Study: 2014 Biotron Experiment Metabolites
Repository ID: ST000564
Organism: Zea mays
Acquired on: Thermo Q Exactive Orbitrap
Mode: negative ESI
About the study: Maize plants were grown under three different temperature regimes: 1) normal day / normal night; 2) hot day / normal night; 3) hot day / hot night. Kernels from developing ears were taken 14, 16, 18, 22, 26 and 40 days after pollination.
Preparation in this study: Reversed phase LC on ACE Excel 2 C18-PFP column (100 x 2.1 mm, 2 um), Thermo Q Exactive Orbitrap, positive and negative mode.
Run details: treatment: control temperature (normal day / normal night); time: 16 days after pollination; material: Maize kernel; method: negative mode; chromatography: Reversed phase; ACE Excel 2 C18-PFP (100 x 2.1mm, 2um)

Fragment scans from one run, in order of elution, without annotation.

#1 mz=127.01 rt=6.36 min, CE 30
{114.9517, 6},{106.0322, 2},{98.9843, 3},{82.9889, 100}

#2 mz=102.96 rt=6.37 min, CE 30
{84.0586, 13},{74.9613, 31},{74.0240, 19},{61.9878, 16},{59.0130, 100},{57.0340, 13}

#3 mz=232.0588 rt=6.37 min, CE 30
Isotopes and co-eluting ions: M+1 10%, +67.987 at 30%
{184.9505, 7},{165.0753, 6},{164.9569, 7},{164.9266, 11},{164.0716, 100},{160.9180, 3}
{147.0455, 17},{136.9327, 3},{96.9694, 29},{72.0085, 3}

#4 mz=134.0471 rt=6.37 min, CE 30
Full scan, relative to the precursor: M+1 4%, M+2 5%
{134.0472, 100},{115.0038, 5},{107.0356, 3},{71.0131, 6}

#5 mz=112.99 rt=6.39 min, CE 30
{84.9899, 4},{68.9951, 100}

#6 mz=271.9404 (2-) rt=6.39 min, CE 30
{482.9309, 4},{464.9188, 14},{414.8512, 5},{352.8936, 8},{342.8322, 5},{318.8302, 7}
{315.0183, 4},{300.8191, 7},{256.8743, 7},{204.9027, 24},{142.5441, 3},{134.3636, 3}
{119.1105, 5},{111.0197, 74},{100.5516, 3},{97.4746, 3},{78.9586, 100},{57.9577, 3}
{55.3585, 3},{55.1205, 3},{54.2888, 4}

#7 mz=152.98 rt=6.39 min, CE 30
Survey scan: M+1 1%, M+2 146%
{152.9784, 21},{112.9858, 4},{108.9886, 100},{64.9982, 16}

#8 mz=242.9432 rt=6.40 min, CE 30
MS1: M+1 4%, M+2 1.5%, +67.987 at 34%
{174.9561, 100},{146.9612, 75}

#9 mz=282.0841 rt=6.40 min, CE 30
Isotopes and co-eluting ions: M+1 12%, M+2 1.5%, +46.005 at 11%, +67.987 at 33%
{282.0850, 14},{151.0467, 2},{150.0420, 100},{133.0156, 3}

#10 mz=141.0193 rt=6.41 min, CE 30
{141.0191, 100},{98.0241, 28},{84.9263, 20},{72.9923, 48},{69.8942, 20}

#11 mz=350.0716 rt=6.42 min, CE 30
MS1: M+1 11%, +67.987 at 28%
{283.0879, 3},{282.0849, 90},{282.0553, 3},{150.0420, 100}

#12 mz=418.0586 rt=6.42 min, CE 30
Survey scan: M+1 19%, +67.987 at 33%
{324.3188, 3},{282.1126, 3},{282.0848, 100},{216.9296, 6},{157.9740, 2},{150.0418, 26}
{144.9460, 3},{138.0730, 3},{112.9854, 4},{76.0169, 3}

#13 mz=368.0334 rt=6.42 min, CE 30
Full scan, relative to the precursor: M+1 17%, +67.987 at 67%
{325.7661, 10},{232.0598, 14},{187.9417, 20},{174.9569, 40},{164.9272, 92},{164.0716, 100}
{149.0470, 9},{112.9859, 10},{104.0938, 8}

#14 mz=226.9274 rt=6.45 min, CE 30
{219.8900, 5},{181.0720, 70},{180.9240, 81},{174.9015, 4},{164.9270, 100},{158.9780, 75}
{136.9325, 25},{130.9834, 75},{101.0240, 6},{89.0196, 5},{88.9878, 8},{78.9584, 25}

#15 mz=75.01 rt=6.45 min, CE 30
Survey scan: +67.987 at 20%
{75.0081, 100},{72.9925, 5},{70.6574, 1}

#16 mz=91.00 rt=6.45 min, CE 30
{71.4538, 100}

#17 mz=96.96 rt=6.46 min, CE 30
{96.9599, 32},{78.9585, 100}

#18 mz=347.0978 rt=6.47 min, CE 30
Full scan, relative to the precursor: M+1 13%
{313.2804, 46},{290.8558, 57},{234.8319, 54},{217.2131, 56},{193.9595, 55},{155.1886, 46}
{138.0325, 100}

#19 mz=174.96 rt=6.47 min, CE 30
{174.9561, 9},{146.9613, 100},{118.9660, 9}

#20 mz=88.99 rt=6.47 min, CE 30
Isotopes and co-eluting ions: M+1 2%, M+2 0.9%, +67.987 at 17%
{88.9877, 64},{60.9924, 100}

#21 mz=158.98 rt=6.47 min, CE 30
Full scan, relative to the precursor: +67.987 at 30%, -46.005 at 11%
{158.9790, 3},{131.9848, 10},{130.9837, 100},{103.9895, 3},{102.9885, 34},{88.9874, 2}
{67.0694, 2},{55.0499, 2}

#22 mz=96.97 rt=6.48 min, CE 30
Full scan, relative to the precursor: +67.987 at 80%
{96.9694, 19},{78.9585, 100}

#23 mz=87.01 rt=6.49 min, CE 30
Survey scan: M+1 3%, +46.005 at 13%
{87.0083, 100},{72.9926, 3}

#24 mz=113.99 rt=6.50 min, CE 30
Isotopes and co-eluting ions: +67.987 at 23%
{84.9904, 5},{69.9984, 3},{68.9951, 100}

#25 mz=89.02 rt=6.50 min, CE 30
{89.0239, 20},{60.9924, 100}

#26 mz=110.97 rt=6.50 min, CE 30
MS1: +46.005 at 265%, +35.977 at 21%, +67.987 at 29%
{66.9939, 100},{57.9323, 62},{55.9023, 53},{52.0179, 57}

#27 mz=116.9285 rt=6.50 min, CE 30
{116.9283, 100},{99.9254, 20},{97.9514, 2},{74.0238, 3},{73.0289, 44},{71.0496, 5}
{59.0131, 5},{55.0850, 2}

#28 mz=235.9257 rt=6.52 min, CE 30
{166.9241, 69},{150.5847, 51},{138.9291, 100},{113.7490, 57},{103.9199, 73},{98.6479, 52}
{61.7433, 55}

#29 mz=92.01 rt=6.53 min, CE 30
{65.0136, 100}

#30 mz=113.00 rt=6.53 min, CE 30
{112.9996, 3},{84.9905, 3},{68.9951, 100}
